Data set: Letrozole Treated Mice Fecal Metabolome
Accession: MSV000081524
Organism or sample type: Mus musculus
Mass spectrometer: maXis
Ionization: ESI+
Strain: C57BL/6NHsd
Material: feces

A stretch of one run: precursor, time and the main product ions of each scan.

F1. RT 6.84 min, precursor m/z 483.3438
    104.103 27
    181.039 10
    184.069 10
    313.275 10
    337.098 18
    339.291 14
    340.285 11
    481.286 25
    481.334 11
    483.343 100

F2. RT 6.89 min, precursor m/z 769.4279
    117.086 3
    337.101 5
    363.251 4
    365.134 100
    366.135 20
    367.138 4
    427.276 11

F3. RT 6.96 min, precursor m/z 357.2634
    105.028 100
    163.072 66
    303.219 75
    304.220 21
    319.189 25
    321.227 87
    322.230 39
    337.205 55
    339.231 64
    341.204 16

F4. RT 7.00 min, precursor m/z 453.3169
    115.035 11
    121.094 6
    123.038 10
    137.055 18
    149.055 8
    159.106 6
    193.123 8
    265.139 6
    271.157 8
    453.317 100

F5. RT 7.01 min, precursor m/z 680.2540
    337.102 47
    338.107 9
    351.245 5
    365.134 100
    366.138 20
    367.141 4

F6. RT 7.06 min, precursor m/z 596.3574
    146.055 30
    147.056 4
    163.145 3
    174.053 9
    192.060 16
    263.234 4
    337.102 100
    338.104 21
    339.106 6
    355.201 4

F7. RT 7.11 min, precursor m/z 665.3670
    277.215 13
    337.103 100
    337.292 10
    338.108 28
    349.231 35
    350.232 19
    351.247 91
    352.256 22
    353.266 14
    365.136 45

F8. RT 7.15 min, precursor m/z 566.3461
    142.933 9
    146.056 100
    149.129 11
    174.053 79
    192.063 49
    335.221 10
    337.104 29
    339.270 9
    357.280 28
    563.358 12

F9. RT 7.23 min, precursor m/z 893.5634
    429.296 3
    487.255 100
    488.257 26
    489.254 28
    490.255 5

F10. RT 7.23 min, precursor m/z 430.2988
    105.030 5
    109.096 7
    121.098 6
    142.071 5
    177.163 5
    261.182 6
    267.047 5
    398.162 5
    411.276 5
    430.299 100

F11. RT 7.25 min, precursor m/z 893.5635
    429.288 6
    430.296 8
    447.305 6
    487.252 100
    487.366 4
    488.258 32
    489.254 41
    490.243 8
    491.267 5
    549.242 5

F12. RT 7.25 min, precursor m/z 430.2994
    123.077 10
    131.082 11
    173.125 9
    177.158 10
    189.128 12
    189.158 11
    219.136 10
    347.040 10
    411.243 9
    430.302 100

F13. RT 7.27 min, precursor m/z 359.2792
    93.063 10
    95.081 22
    105.030 100
    107.083 9
    119.082 12
    121.095 16
    135.113 13
    163.072 43
    175.105 8
    277.210 10

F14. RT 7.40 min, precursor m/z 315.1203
    105.029 89
    106.035 11
    107.085 4
    143.080 4
    149.055 100
    150.055 8
    168.078 4
    174.037 4
    230.139 6
    243.116 4

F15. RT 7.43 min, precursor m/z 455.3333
    93.069 5
    109.095 8
    115.034 12
    132.085 5
    135.114 8
    159.119 6
    187.147 5
    215.179 7
    363.283 6
    455.333 100

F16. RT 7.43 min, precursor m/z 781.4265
    337.102 45
    338.104 10
    455.340 7
    467.312 100
    468.315 31
    469.319 4

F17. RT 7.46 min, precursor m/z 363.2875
    96.047 12
    105.029 23
    121.061 11
    123.040 100
    125.048 9
    137.054 21
    150.062 11
    151.139 9
    163.075 23
    259.094 13

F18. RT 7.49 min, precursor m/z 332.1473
    105.029 69
    106.031 5
    149.056 100
    150.058 10

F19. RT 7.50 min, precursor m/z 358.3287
    105.029 100
    163.071 51
    305.232 27
    306.233 10
    323.245 24
    339.218 22
    340.219 14
    341.251 55
    342.254 22
    343.254 13

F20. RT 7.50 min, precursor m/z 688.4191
    125.099 5
    277.216 5
    293.216 6
    337.097 7
    349.232 14
    350.245 5
    365.135 100
    366.140 28
    367.142 7
    686.424 5

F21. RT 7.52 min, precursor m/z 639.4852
    337.101 100
    338.103 8
    339.218 12
    357.233 21
    358.237 10
    365.135 11
    375.239 19
    376.244 13
    395.251 7
    637.436 8

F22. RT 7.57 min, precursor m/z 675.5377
    163.071 7
    261.220 11
    279.227 48
    297.236 6
    298.241 6
    311.253 6
    329.268 7
    337.102 51
    365.134 100
    366.144 10

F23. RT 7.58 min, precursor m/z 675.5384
    123.112 5
    163.071 10
    261.219 14
    279.229 71
    280.232 17
    297.241 21
    298.240 7
    311.254 7
    337.102 45
    365.133 100

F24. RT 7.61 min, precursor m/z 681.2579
    337.103 45
    338.107 7
    365.133 100
    366.139 20
    367.143 3

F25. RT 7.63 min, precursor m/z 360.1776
    105.029 100
    106.030 10
    107.035 5
    159.091 4
    163.072 39
    232.057 4
    274.207 4
    313.198 4
    323.244 9
    342.254 4

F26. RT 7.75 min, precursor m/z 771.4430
    109.098 3
    321.238 4
    337.101 100
    338.107 19
    339.106 4
    365.137 4
    457.330 27
    458.325 5
    541.365 4
    768.522 4

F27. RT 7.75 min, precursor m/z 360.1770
    77.035 5
    105.029 100
    106.032 12
    133.058 3
    163.073 41
    225.128 4
    231.127 3

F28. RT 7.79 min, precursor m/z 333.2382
    105.029 85
    106.032 7
    149.056 100
    150.059 13
    240.266 3

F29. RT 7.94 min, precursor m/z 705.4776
    117.088 8
    175.127 12
    233.172 6
    297.245 11
    333.260 12
    337.104 9
    357.274 13
    365.133 100
    366.138 25
    367.138 8

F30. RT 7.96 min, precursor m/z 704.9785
    163.072 9
    279.229 49
    297.239 61
    298.241 8
    315.257 15
    333.259 27
    337.107 14
    357.276 44
    365.134 100
    366.137 19
